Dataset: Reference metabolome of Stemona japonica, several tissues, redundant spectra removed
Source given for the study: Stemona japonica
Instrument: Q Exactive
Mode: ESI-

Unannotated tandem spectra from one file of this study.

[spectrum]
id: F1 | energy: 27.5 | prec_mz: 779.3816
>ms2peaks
'59.014': 100
'102.957': 3
'103.015': 74

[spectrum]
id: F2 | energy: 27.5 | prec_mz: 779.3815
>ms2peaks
'59.014': 100
'102.957': 2
'103.015': 75

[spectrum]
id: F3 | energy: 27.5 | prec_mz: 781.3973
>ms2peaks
'59.014': 100
'102.957': 2
'103.015': 74

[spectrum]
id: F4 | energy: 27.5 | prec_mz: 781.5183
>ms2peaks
'59.014': 100
'103.015': 90

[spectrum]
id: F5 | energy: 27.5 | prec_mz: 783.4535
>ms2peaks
'59.014': 5
'71.014': 2
'83.050': 3
'163.113': 2
'209.118': 75
'227.129': 11
'235.082': 7
'253.093': 10
'277.217': 100
'278.221': 3

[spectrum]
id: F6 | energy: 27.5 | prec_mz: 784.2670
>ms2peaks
'137.025': 3
'151.004': 6
'166.027': 28
'181.051': 47
'191.056': 2
'387.109': 6
'402.132': 8
'417.155': 100
'418.159': 10
'579.207': 4

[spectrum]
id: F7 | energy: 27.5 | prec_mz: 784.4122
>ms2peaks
'61.988': 100
'80.965': 2
'784.421': 2

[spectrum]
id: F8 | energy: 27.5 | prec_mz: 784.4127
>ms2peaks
'61.988': 100

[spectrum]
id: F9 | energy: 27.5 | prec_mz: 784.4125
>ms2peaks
'61.988': 100

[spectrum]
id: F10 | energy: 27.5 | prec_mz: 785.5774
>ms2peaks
'91.040': 2
'171.103': 19
'277.217': 27
'295.228': 100
'296.231': 5

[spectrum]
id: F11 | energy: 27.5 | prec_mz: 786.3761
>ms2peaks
'61.988': 100

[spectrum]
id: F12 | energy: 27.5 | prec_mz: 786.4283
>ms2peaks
'61.988': 100
